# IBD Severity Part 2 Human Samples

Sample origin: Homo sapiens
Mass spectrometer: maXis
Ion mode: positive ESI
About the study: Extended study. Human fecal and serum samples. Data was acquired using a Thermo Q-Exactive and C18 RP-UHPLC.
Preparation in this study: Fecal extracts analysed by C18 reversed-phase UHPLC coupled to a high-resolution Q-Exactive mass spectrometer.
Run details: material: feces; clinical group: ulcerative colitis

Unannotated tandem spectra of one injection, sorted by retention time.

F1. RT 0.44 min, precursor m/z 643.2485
m/z,I(rel)
298.088,5
330.111,7
423.154,5
643.242,100

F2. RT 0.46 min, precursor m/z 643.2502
m/z,I(rel)
298.094,58
330.104,100

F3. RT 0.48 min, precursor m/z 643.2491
m/z,I(rel)
330.106,5
583.218,4
643.241,100

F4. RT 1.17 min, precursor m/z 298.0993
m/z,I(rel)
112.086,11
120.043,9
127.005,9
132.081,5
135.030,8
136.061,100
137.064,6
148.040,14
153.095,6
158.925,6
163.035,6
166.996,6

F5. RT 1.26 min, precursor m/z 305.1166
m/z,I(rel)
105.073,3
122.061,5
124.075,16
134.059,100
135.063,8
137.047,4
152.070,43
153.075,9
157.990,8
176.001,9
194.009,13
212.023,13
230.033,5
239.023,6

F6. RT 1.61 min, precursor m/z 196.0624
m/z,I(rel)
65.037,3
80.049,49
81.041,5
84.083,3
92.051,7
107.048,4
108.044,100
109.026,3
109.046,8
135.043,4
136.039,39
137.048,3
178.049,6
183.034,2

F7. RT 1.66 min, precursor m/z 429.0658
m/z,I(rel)
178.052,32
196.060,24
208.025,35
226.038,46
234.006,43
239.029,27
252.019,60
270.029,92
288.039,28
359.092,37
367.061,44
385.073,100
403.079,62
429.069,23

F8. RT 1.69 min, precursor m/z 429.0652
m/z,I(rel)
178.049,23
190.017,25
196.062,19
208.026,36
226.039,40
234.006,18
252.018,29
270.029,39
288.038,18
341.080,12
359.095,12
367.059,12
385.070,100
403.082,19

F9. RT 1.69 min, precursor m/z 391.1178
m/z,I(rel)
108.043,3
136.039,44
137.041,4
152.070,5
154.051,3
178.049,100
179.052,9
196.060,68
197.064,6

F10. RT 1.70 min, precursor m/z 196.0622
m/z,I(rel)
65.038,3
80.049,83
81.053,5
92.049,4
108.044,100
109.028,2
109.048,6
110.060,4
136.039,34
178.050,4

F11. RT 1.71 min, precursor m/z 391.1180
m/z,I(rel)
108.044,6
136.039,52
137.042,4
152.070,5
178.049,100
179.053,9
196.060,76
197.065,10

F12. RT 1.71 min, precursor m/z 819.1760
m/z,I(rel)
218.040,2
240.025,2
385.070,15
386.075,2
403.078,15
404.089,2
429.059,57
430.066,12
433.058,3
447.071,100
448.072,17
449.073,4
465.076,3
624.112,3

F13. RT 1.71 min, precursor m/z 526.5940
m/z,I(rel)
152.070,12
178.049,43
196.061,100
197.061,18
332.036,96
332.107,11
333.036,12
341.035,11
429.062,10
436.061,11
467.002,34
485.016,56

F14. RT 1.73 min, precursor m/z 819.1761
m/z,I(rel)
385.070,16
403.083,13
404.083,4
429.060,50
430.061,9
431.066,3
447.070,100
448.076,16
449.081,4
465.081,4
624.114,2

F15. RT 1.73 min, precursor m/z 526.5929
m/z,I(rel)
136.038,13
178.049,29
196.060,100
197.067,14
218.043,12
252.015,29
261.019,12
330.123,15
332.034,89
429.054,15
467.008,31
471.021,16
473.021,19
485.010,32

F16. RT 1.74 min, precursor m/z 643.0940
m/z,I(rel)
196.059,27
218.043,17
240.025,27
427.021,8
427.068,16
445.032,100
446.032,15
447.038,10
448.035,78
448.532,29
449.020,9
451.044,28
463.041,9
469.053,8

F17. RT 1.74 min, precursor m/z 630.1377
m/z,I(rel)
178.048,9
196.034,10
196.059,15
218.040,4
240.024,100
241.027,13
415.074,16
416.075,5
417.070,4
435.078,3
451.064,3
471.034,3
473.011,2
482.970,2

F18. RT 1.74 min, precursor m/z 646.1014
m/z,I(rel)
196.063,9
218.040,13
240.024,12
426.032,6
448.034,74
448.536,16
449.039,17
450.041,7
451.042,33
452.045,11
453.063,7
469.053,16
643.238,6
644.010,100

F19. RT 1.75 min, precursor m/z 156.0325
m/z,I(rel)
56.964,32
80.049,100
81.034,28
93.058,16
106.026,12
108.043,100
122.060,16
134.015,10
136.036,46
137.023,18
150.053,41
154.123,13

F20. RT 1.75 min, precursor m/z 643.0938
m/z,I(rel)
218.040,21
240.025,31
401.048,8
415.073,15
427.021,9
428.035,6
445.032,100
446.036,27
448.034,73
448.536,26
450.038,9
451.045,11
463.045,18
469.051,19

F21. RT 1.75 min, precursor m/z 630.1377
m/z,I(rel)
178.050,6
196.033,12
196.060,15
218.043,4
240.024,100
241.028,11
242.029,3
389.087,2
415.073,14
417.070,3
451.050,4
469.058,2
471.028,4

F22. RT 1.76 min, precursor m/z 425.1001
m/z,I(rel)
178.051,12
190.017,27
208.025,51
226.040,50
230.043,100
231.046,9
232.031,8
234.006,8
251.084,11
252.020,13
270.035,10
367.061,12
385.083,8
397.041,9

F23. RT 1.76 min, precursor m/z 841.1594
m/z,I(rel)
218.042,59
240.025,19
448.034,57
448.532,18
451.042,100
452.045,20
453.048,8
454.031,16
469.050,37
644.009,97
645.018,13
662.061,9
684.049,9
690.061,8

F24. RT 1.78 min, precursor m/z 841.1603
m/z,I(rel)
218.042,41
448.032,38
448.535,17
449.038,9
451.043,71
452.045,19
453.051,10
454.035,8
469.055,60
470.055,13
471.072,8
644.012,100
645.005,8
684.050,9

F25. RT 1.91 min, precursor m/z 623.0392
m/z,I(rel)
289.944,5
331.954,6
351.958,5
393.971,18
413.975,9
415.971,10
455.989,15
457.987,5
475.993,16
477.988,28
540.007,81
541.007,10
558.017,24
623.031,100

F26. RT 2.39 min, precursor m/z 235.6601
m/z,I(rel)
56.964,10
70.064,100
72.080,40
84.079,19
84.959,53
103.053,11
110.069,14
114.056,14
115.053,17
115.085,11
116.068,15
138.066,10
139.011,11
161.069,10

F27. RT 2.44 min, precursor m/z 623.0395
m/z,I(rel)
331.952,8
351.959,4
393.969,16
413.978,11
415.972,11
455.990,12
457.985,6
475.993,18
477.991,32
478.985,4
540.006,84
541.005,8
558.016,24
623.031,100

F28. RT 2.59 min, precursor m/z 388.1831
m/z,I(rel)
116.068,7
180.044,6
182.062,100
183.063,9
224.071,6
238.129,5
296.093,5
298.156,5
314.105,98
315.108,19
316.110,7
352.678,5
370.168,10
386.114,5

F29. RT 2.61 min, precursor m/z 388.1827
m/z,I(rel)
132.055,6
146.062,4
148.039,18
149.042,6
155.094,5
165.036,5
182.063,100
183.066,6
184.057,6
201.049,4
215.143,5
224.070,4
314.106,20
315.103,5

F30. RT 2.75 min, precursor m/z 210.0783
m/z,I(rel)
65.038,6
80.048,60
84.959,8
92.051,6
93.032,4
107.072,5
108.044,100
109.027,13
110.059,6
136.039,58
137.042,5
158.967,5
176.981,5
192.065,12

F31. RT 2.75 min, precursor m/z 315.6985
m/z,I(rel)
70.064,10
120.043,11
129.102,5
148.039,100
166.048,83
167.054,15
240.070,24
255.146,5
269.078,5
273.057,5
296.088,15
301.043,5
314.105,14
314.139,9

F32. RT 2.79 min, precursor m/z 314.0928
m/z,I(rel)
70.065,9
92.049,9
120.043,32
135.031,7
148.039,100
148.076,7
149.042,11
166.049,41
167.071,10
240.069,13
252.100,23
268.100,20
296.092,50
297.091,8

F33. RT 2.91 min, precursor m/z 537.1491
m/z,I(rel)
187.006,7
191.070,5
205.017,64
206.020,5
223.028,100
224.030,11
241.038,85
242.041,11
259.048,13
260.052,2
371.080,29
372.082,6
389.091,14
390.093,4

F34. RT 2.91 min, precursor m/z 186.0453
m/z,I(rel)
77.039,5
79.051,4
91.054,11
93.070,23
103.054,32
104.057,6
107.048,69
121.065,100
122.066,4
132.995,13
149.065,7
151.006,5
159.010,6
181.993,6

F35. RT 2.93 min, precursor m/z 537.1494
m/z,I(rel)
187.006,8
191.072,3
205.017,81
206.020,6
223.028,99
224.030,8
241.038,100
242.041,11
259.048,15
260.054,3
371.080,38
372.084,8
389.092,18
390.091,4

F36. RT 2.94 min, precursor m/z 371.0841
m/z,I(rel)
84.080,4
86.096,7
132.996,4
187.005,44
188.008,3
205.016,95
206.020,9
209.013,3
223.028,100
224.031,6
241.010,3
241.038,48
242.039,3
259.048,7

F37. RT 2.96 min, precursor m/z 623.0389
m/z,I(rel)
331.955,7
351.961,6
353.955,6
393.970,15
413.978,9
415.975,15
455.988,14
457.985,6
475.995,19
477.989,35
540.006,100
541.010,10
558.017,30
623.032,97

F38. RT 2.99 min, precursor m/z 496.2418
m/z,I(rel)
148.077,14
149.082,100
150.089,27
180.047,46
181.054,59
182.058,9
219.048,11
302.086,29
404.152,29
405.157,14
422.159,48
423.166,8
478.223,12
479.240,9

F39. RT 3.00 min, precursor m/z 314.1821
m/z,I(rel)
120.080,14
132.056,15
139.021,12
146.059,12
147.066,34
148.076,31
149.082,25
152.054,20
163.021,19
166.037,12
180.050,17
181.055,44
194.064,15
240.105,100

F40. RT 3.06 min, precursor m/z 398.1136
m/z,I(rel)
86.094,4
136.076,4
146.023,5
186.034,3
278.103,3
291.087,3
306.097,6
334.094,11
362.087,100
363.090,27
380.098,42
381.100,9
382.105,3
398.115,5

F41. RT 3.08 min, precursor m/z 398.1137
m/z,I(rel)
70.065,4
84.081,5
146.023,4
160.050,3
164.030,3
175.050,5
306.111,4
334.092,16
335.096,3
362.089,100
363.091,21
380.099,40
381.101,6
398.112,7

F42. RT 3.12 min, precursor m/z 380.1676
m/z,I(rel)
70.065,8
120.081,5
150.036,5
170.083,47
171.085,6
176.053,6
177.047,55
178.046,5
179.045,5
203.063,100
204.046,25
205.050,6
235.145,5
320.087,6

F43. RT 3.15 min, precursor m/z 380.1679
m/z,I(rel)
84.082,8
86.099,8
120.079,12
121.084,11
136.075,11
150.035,13
151.036,9
169.075,9
170.083,52
177.047,82
203.063,100
204.049,28
205.061,11
221.074,8

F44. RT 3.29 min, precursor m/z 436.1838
m/z,I(rel)
146.059,31
147.068,45
149.082,37
150.090,23
152.052,33
165.054,76
180.048,68
181.055,100
182.058,24
291.062,24
302.085,22
344.095,17
362.106,46
363.106,31

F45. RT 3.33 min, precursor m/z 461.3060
m/z,I(rel)
84.080,100
86.095,28
138.091,58
168.065,14
286.071,19
299.103,46
300.109,14
303.092,13
317.112,46
332.220,48
397.287,33
398.287,12
415.298,50
461.300,89

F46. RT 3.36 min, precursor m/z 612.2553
m/z,I(rel)
81.034,5
136.076,11
180.104,6
224.090,6
279.169,10
297.062,5
297.184,100
298.189,17
418.201,10
440.140,5
592.382,48
593.391,29
609.307,5
610.227,5

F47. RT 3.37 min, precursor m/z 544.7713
m/z,I(rel)
86.096,7
156.080,7
180.100,11
187.106,8
286.122,7
303.174,13
304.174,9
420.141,15
517.106,8
535.763,100
536.263,47
536.763,29
542.258,9
543.268,8

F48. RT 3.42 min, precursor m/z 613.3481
m/z,I(rel)
70.063,5
86.096,5
127.085,5
180.101,7
213.029,5
284.121,4
303.173,10
305.121,4
351.149,5
386.217,5
592.381,14
596.196,5
611.219,5
613.340,100

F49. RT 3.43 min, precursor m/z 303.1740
m/z,I(rel)
79.053,9
81.057,15
96.080,25
120.079,41
121.088,36
124.074,37
134.096,8
136.074,11
138.090,28
158.094,7
164.068,8
170.097,7
180.102,100
181.106,6

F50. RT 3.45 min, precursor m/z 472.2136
m/z,I(rel)
122.058,2
124.075,6
136.076,2
138.091,10
139.095,2
180.103,5
182.081,10
183.086,3
281.094,4
299.103,74
300.105,17
317.112,100
318.115,14
335.125,5

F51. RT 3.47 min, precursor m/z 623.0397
m/z,I(rel)
289.943,7
331.955,7
351.962,5
393.973,17
413.977,11
415.972,11
455.987,15
457.984,5
475.992,17
477.992,25
540.006,87
541.009,10
558.017,27
623.032,100

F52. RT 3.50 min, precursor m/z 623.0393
m/z,I(rel)
289.941,5
331.953,6
351.958,8
393.969,15
413.974,8
415.972,11
455.986,15
457.984,7
475.993,15
477.988,33
540.005,94
541.009,14
558.018,25
623.032,100

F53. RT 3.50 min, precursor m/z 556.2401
m/z,I(rel)
110.070,9
120.079,8
124.075,12
129.098,8
148.042,7
153.055,7
180.101,100
181.054,9
181.103,10
215.052,8
286.145,8
300.136,21
303.171,52
556.241,7

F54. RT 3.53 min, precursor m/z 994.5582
m/z,I(rel)
303.173,8
359.154,6
472.724,5
539.193,5
644.006,30
645.017,15
687.979,5
739.393,5
768.382,100
769.374,25
770.383,11
771.387,6
967.214,7
994.548,47

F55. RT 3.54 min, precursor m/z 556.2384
m/z,I(rel)
84.078,7
86.095,9
124.076,16
177.057,8
180.101,100
181.105,11
262.117,7
272.064,8
300.129,8
301.129,23
303.169,29
341.117,7
432.126,8
553.271,7

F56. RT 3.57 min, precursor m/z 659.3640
m/z,I(rel)
70.064,14
175.071,18
228.096,13
229.154,100
230.158,15
246.108,23
303.172,12
315.128,11
333.137,26
376.220,10
493.289,16
493.793,18
536.800,10
659.358,35

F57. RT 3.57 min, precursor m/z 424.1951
m/z,I(rel)
70.066,3
84.078,4
96.080,3
107.068,2
124.076,23
147.066,2
167.071,4
180.101,100
181.105,13
211.129,2
221.085,2
280.116,3
303.169,13
304.171,2

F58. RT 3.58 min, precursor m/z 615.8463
m/z,I(rel)
70.066,6
159.077,33
180.102,6
226.156,6
229.155,100
246.107,11
303.174,9
418.269,6
493.289,25
493.793,36
527.794,8
536.798,7
537.305,11
615.849,5

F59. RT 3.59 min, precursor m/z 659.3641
m/z,I(rel)
175.075,16
228.098,17
229.154,100
230.155,26
246.112,21
288.124,10
303.169,10
315.128,23
333.140,22
493.293,24
493.790,18
494.296,15
656.268,12
659.358,26

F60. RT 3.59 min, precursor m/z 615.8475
m/z,I(rel)
70.066,9
131.079,10
159.077,24
229.154,100
230.158,15
246.108,25
303.177,13
376.226,13
493.289,48
493.792,22
494.296,9
527.801,11
614.229,9
615.844,16
